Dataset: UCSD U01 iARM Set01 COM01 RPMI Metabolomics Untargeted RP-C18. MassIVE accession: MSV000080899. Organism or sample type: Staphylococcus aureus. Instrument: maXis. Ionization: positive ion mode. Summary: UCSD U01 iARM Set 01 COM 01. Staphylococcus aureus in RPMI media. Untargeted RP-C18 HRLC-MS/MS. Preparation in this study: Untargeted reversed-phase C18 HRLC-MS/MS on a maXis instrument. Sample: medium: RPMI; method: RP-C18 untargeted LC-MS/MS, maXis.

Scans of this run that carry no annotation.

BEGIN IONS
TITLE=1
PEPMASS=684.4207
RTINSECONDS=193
456.309 38
455.307 139
427.312 58
357.238 113
356.235 517
329.199 85
244.150 137
243.147 968
231.130 122
230.127 999
215.152 180
213.100 77
185.177 47
86.106 96
END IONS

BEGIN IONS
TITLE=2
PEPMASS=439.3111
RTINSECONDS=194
327.226 167
326.223 768
230.170 138
229.168 999
211.157 147
195.125 61
183.161 210
129.113 50
126.065 83
120.091 37
110.081 36
98.070 83
86.106 136
70.075 194
END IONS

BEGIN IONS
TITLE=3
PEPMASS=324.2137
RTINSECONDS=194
322.205 175
261.148 174
244.143 284
209.115 999
192.089 432
185.177 187
181.120 357
166.072 345
147.087 190
136.097 220
116.081 407
110.081 667
86.106 239
70.075 416
END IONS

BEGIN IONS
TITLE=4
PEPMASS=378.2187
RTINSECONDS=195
309.160 393
229.167 999
212.115 710
203.079 374
201.136 327
195.088 246
184.120 375
175.083 374
167.093 859
157.072 560
130.075 342
125.081 258
86.106 922
70.075 848
END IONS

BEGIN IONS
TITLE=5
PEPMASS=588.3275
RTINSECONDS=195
588.328 220
392.200 100
327.191 105
326.188 562
264.157 168
263.154 999
209.105 235
198.144 107
197.141 707
181.109 179
170.148 108
169.145 879
166.097 307
70.075 160
END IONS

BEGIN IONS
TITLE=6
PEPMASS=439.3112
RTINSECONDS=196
327.226 139
326.224 599
244.179 100
230.172 145
229.168 999
211.156 167
183.161 237
167.094 75
142.134 70
129.113 99
126.065 81
98.070 71
86.106 127
70.075 237
END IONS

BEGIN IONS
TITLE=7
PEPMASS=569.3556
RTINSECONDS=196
469.269 88
468.267 350
440.271 49
339.219 219
243.149 50
231.130 125
230.127 999
227.134 43
226.132 346
213.100 169
198.136 74
133.071 81
129.112 90
70.075 104
END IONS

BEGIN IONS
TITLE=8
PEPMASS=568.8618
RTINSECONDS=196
469.269 93
468.266 340
440.271 45
339.219 202
243.150 44
231.129 124
230.127 999
227.135 47
226.132 345
213.100 164
198.136 73
133.071 78
129.112 91
70.075 106
END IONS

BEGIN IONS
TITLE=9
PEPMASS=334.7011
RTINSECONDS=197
309.161 177
239.153 127
229.168 349
212.115 401
202.139 88
201.136 999
195.089 171
184.118 261
167.093 451
156.113 449
141.113 233
125.081 167
86.106 296
70.075 312
END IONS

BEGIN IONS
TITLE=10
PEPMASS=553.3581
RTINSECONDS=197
327.227 203
326.224 999
325.203 39
230.171 103
229.168 697
228.147 79
201.155 31
200.152 264
195.125 38
183.124 34
155.129 44
126.065 30
86.106 32
70.075 46
END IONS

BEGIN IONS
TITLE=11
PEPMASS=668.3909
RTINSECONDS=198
441.275 116
440.272 416
343.215 95
326.189 75
309.163 81
230.172 137
229.169 999
213.119 64
212.116 560
201.136 121
195.089 62
184.120 134
167.093 75
70.075 64
END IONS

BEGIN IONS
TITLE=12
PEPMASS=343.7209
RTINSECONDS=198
311.199 145
229.169 350
217.147 162
215.147 115
214.143 999
197.116 337
186.148 400
169.120 591
157.120 133
155.094 290
127.097 205
120.091 107
112.097 385
70.075 668
END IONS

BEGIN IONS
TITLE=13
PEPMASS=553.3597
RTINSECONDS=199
327.228 216
326.225 999
230.172 109
229.169 763
228.148 86
200.153 282
195.126 38
186.137 39
183.125 37
155.129 45
141.113 35
126.066 35
86.106 48
70.075 54
END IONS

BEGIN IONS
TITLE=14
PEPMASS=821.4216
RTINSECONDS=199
821.423 187
529.312 49
528.310 277
527.307 999
430.251 85
428.235 42
410.223 42
392.183 88
351.221 50
328.183 39
323.188 87
295.127 49
267.132 63
226.132 51
END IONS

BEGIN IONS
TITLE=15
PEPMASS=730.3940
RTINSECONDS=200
730.395 999
489.315 38
488.312 130
459.230 45
391.255 50
340.151 184
245.184 113
245.144 50
244.181 862
226.170 119
217.148 205
147.125 91
129.113 53
70.075 76
END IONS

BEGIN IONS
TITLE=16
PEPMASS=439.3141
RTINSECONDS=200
439.314 67
326.225 131
324.246 94
230.173 63
229.169 431
212.161 123
211.158 819
184.165 150
183.162 999
126.066 43
116.081 191
98.070 43
86.107 129
70.075 199
END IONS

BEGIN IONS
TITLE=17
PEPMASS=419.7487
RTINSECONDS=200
399.224 234
365.238 147
338.245 126
337.242 447
252.150 290
245.143 388
240.185 212
230.128 824
217.148 601
213.101 292
183.162 523
155.094 999
127.098 195
70.075 490
END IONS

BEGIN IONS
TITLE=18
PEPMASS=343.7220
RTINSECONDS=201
229.170 390
225.112 483
214.144 999
197.116 350
186.148 460
169.120 593
164.094 296
156.090 437
142.134 538
140.155 273
116.081 281
112.097 375
110.082 296
70.075 711
END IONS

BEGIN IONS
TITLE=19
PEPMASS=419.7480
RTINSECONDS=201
399.223 238
365.237 153
337.242 447
252.150 265
245.143 338
240.185 202
230.128 858
217.147 595
213.100 273
183.162 519
155.093 999
133.072 145
127.098 199
70.075 489
END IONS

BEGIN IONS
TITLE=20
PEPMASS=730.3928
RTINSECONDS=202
730.393 999
489.314 41
488.311 140
459.229 51
391.254 53
340.151 195
245.183 119
245.143 57
244.180 911
226.169 128
217.147 225
147.124 95
129.113 57
70.075 81
END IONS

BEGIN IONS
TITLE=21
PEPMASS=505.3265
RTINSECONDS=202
277.172 17
250.178 27
249.175 147
231.174 13
230.172 158
229.169 999
212.117 10
201.136 13
183.162 54
137.090 39
136.087 360
110.082 12
86.107 58
70.075 109
END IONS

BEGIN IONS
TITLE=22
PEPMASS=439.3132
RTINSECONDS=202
439.314 54
326.225 165
324.247 122
230.172 55
229.169 439
213.173 176
212.160 127
211.158 829
185.178 221
184.165 131
183.162 999
116.081 244
86.106 246
70.075 190
END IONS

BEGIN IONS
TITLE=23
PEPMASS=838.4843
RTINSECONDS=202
838.485 999
610.372 109
609.369 275
595.356 342
594.353 985
581.372 77
366.240 136
365.238 601
338.245 91
337.242 491
252.149 105
245.143 118
230.128 284
183.162 86
END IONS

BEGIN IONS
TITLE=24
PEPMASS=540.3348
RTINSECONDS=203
537.330 137
409.266 149
308.214 173
228.148 115
216.156 127
215.153 999
211.158 112
200.153 773
183.162 118
183.126 145
155.130 211
141.114 115
86.106 140
70.075 139
END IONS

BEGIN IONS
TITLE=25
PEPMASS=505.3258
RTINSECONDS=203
250.178 26
249.175 140
230.172 132
229.169 999
226.132 30
217.147 39
212.117 28
183.162 65
137.091 31
136.087 363
120.091 30
110.081 51
86.107 92
70.075 140
END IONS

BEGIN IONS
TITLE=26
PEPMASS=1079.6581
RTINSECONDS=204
1079.659 999
866.520 133
865.518 312
854.527 109
853.525 414
852.522 982
764.466 96
639.384 90
638.381 276
636.400 66
537.329 87
409.265 96
308.214 131
228.149 69
END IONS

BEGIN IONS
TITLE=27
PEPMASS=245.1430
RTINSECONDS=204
245.144 105
217.147 65
172.124 111
155.089 49
154.086 999
153.078 100
148.087 27
131.060 23
126.089 31
121.095 35
120.091 780
103.065 65
98.071 179
70.075 132
END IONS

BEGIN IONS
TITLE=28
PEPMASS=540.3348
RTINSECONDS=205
537.328 143
409.266 140
308.214 165
216.156 132
215.153 999
211.158 122
201.154 104
200.153 662
183.162 126
183.126 133
155.130 209
141.114 122
86.106 145
70.075 152
END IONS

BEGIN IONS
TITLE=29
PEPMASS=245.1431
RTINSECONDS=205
245.145 88
217.148 46
172.125 120
155.088 31
154.085 999
153.077 77
125.082 26
121.095 33
120.092 702
112.035 24
105.080 30
103.064 76
98.070 236
70.076 116
END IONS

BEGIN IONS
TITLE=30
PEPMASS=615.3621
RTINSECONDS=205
365.238 311
360.212 246
359.213 604
337.242 410
316.204 181
263.155 241
262.156 173
245.144 561
235.159 452
217.147 999
183.161 343
155.094 408
136.087 810
70.075 229
END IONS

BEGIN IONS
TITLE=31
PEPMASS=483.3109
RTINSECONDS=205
409.265 159
391.255 135
312.207 79
308.213 210
294.199 108
230.126 84
216.155 110
215.153 999
211.158 229
195.126 92
183.162 332
129.113 67
86.106 153
70.075 331
END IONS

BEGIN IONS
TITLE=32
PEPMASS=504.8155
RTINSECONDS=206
469.271 108
468.269 361
438.292 147
339.221 279
325.205 190
231.131 134
230.128 999
226.133 555
213.101 259
198.138 136
197.142 157
169.145 98
133.072 117
70.075 214
END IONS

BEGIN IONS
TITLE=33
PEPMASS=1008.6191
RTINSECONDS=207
1008.619 909
781.510 97
780.506 441
779.503 999
681.433 245
680.430 628
652.433 97
581.358 143
568.345 101
567.341 346
468.269 163
438.294 110
339.221 96
230.128 109
END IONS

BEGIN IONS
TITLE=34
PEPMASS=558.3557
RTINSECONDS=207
362.217 29
361.214 251
360.211 999
327.228 26
264.158 151
263.155 877
229.169 35
199.158 50
195.126 47
171.161 74
167.130 21
126.066 49
98.070 18
70.075 78
END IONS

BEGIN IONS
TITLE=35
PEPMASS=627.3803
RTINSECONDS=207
627.380 214
530.324 103
399.224 56
384.252 246
383.249 999
337.241 59
287.196 66
286.192 370
245.143 180
230.172 103
229.169 755
217.148 225
155.094 224
70.075 61
END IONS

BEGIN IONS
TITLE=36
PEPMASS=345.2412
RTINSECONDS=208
330.212 55
251.167 499
229.170 175
224.174 99
223.170 743
206.142 76
183.163 68
178.147 397
166.074 62
138.078 86
111.085 63
110.082 999
86.107 60
70.075 180
END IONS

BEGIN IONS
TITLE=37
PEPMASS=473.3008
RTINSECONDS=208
473.301 16
376.244 59
284.141 13
246.148 17
245.144 95
230.173 149
229.170 999
218.151 63
217.148 347
183.163 50
132.113 13
120.092 88
86.107 18
70.076 161
END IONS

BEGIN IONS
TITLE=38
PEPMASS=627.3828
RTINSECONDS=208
627.382 202
530.325 103
528.329 60
527.829 80
384.253 242
383.250 999
287.197 62
286.193 394
245.144 204
230.173 106
229.170 761
217.148 224
155.094 223
70.075 70
END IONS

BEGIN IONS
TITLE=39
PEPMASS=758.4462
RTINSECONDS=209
758.447 125
589.336 150
588.333 389
491.276 82
415.256 46
387.261 48
345.204 186
344.202 999
268.182 113
245.144 128
229.133 48
227.118 230
217.148 164
199.122 71
END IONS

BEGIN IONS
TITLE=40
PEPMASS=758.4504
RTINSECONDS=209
758.451 125
589.339 148
588.337 390
491.279 85
345.206 190
344.204 999
268.184 119
247.146 50
245.145 138
229.134 57
227.119 245
217.149 182
199.123 83
70.076 52
END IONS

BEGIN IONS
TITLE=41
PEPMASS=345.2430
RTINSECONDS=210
252.171 65
251.168 485
229.171 146
224.174 88
223.171 724
206.144 66
183.164 62
178.148 393
166.075 47
138.079 82
111.085 59
110.083 999
86.107 62
70.076 200
END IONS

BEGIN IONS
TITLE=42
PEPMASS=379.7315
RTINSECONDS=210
268.183 222
245.146 468
229.135 198
227.119 300
217.150 999
199.123 349
183.127 190
171.127 232
169.111 174
143.131 275
120.092 284
118.098 151
72.091 258
70.076 479
END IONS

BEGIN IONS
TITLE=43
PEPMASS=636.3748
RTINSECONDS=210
377.213 93
376.210 382
358.235 73
279.153 212
262.145 141
261.178 164
261.141 724
234.148 160
233.181 174
233.145 999
136.088 89
120.093 153
116.082 126
70.076 93
END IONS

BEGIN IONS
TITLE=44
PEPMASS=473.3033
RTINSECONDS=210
376.247 75
247.159 28
245.146 113
230.174 149
229.171 999
219.164 60
218.152 54
217.149 348
211.160 49
183.163 175
120.093 157
116.083 28
86.107 49
70.075 217
END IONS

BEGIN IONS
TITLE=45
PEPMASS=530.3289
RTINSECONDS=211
530.329 30
376.247 38
302.170 61
284.159 74
274.174 35
230.175 142
229.172 999
217.150 32
183.164 34
156.098 47
155.095 508
127.099 316
120.093 68
70.076 90
END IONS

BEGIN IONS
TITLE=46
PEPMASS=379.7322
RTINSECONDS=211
268.185 204
245.146 428
229.135 214
227.119 337
218.153 146
217.150 999
199.124 310
171.127 247
169.112 177
143.131 312
120.093 293
118.098 146
72.092 276
70.076 555
END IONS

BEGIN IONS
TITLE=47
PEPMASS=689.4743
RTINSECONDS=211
689.474 378
462.317 51
461.315 179
440.321 75
439.319 266
252.171 63
251.168 487
230.175 122
229.172 999
223.172 384
211.160 148
183.164 111
178.148 47
110.083 149
END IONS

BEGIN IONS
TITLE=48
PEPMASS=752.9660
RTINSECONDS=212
751.409 111
653.400 126
588.337 346
489.264 105
453.273 147
344.204 999
340.184 182
326.193 95
268.184 117
245.145 141
229.172 118
227.120 247
217.150 193
215.155 363
END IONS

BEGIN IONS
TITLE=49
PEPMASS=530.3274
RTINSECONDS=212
376.246 38
302.170 59
284.157 77
274.173 34
230.174 142
229.171 999
217.149 34
183.164 36
156.098 48
155.095 512
128.101 28
127.099 329
120.092 69
70.076 100
END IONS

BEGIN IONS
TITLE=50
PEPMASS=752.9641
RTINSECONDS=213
751.408 143
653.398 299
638.386 254
588.336 325
489.262 139
453.272 371
344.203 895
340.183 455
316.206 162
229.171 182
227.119 227
226.135 237
217.150 191
215.155 999
END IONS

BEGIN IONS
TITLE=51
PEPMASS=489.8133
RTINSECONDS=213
453.273 240
425.276 144
341.186 152
340.183 777
327.231 118
326.228 509
243.125 108
230.174 150
229.171 999
226.135 602
198.139 153
173.142 559
86.108 223
70.076 239
END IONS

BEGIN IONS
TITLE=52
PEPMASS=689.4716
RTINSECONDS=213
689.473 318
461.314 179
440.321 68
439.318 252
362.206 60
326.228 63
252.171 76
251.168 504
230.174 148
229.171 999
223.171 381
211.159 163
183.164 128
110.083 148
END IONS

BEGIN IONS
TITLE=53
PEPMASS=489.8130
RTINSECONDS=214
453.272 246
437.239 102
425.274 188
341.185 154
340.183 751
327.231 147
326.228 573
230.174 123
229.171 999
226.135 616
198.137 135
173.142 571
86.107 173
70.076 242
END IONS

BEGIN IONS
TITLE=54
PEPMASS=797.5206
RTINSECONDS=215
797.521 999
698.447 176
680.436 302
568.351 157
567.346 471
468.274 353
467.278 246
438.297 223
354.187 184
339.224 203
325.207 281
230.129 433
226.135 307
197.144 179
END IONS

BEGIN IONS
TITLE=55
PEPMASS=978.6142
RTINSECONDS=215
978.614 251
976.552 216
975.531 209
654.400 194
653.398 518
650.314 150
636.377 124
635.386 142
470.288 252
453.272 243
340.182 171
327.231 187
326.228 999
229.170 137
END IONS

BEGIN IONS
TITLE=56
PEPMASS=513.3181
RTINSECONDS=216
472.321 170
456.297 129
455.293 400
427.297 199
358.236 129
343.206 109
342.203 427
246.136 149
245.132 999
217.150 259
195.128 146
171.163 326
120.093 257
70.076 159
END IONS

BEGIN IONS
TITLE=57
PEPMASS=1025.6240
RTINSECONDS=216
1025.625 650
829.483 109
828.480 446
827.477 999
783.512 45
782.509 183
781.505 393
653.440 80
584.361 106
583.358 314
455.293 98
373.195 49
342.203 67
245.131 46
END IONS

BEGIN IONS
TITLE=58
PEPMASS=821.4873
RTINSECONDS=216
607.345 316
581.400 264
551.323 138
550.319 433
438.234 241
437.230 999
410.236 123
409.234 525
385.269 335
338.157 435
272.179 425
215.155 918
169.148 441
155.095 137
END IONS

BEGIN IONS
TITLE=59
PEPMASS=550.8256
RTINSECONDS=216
365.242 225
337.246 394
263.157 116
252.152 160
245.146 165
235.161 201
231.134 133
230.130 999
217.150 206
213.103 158
183.164 215
155.095 278
136.088 351
70.076 171
END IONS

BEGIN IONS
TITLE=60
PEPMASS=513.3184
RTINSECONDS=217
472.321 180
456.297 133
455.294 397
427.297 201
358.236 140
343.207 106
342.204 437
246.136 149
245.133 999
217.150 267
195.128 159
171.164 337
120.093 268
70.076 172
END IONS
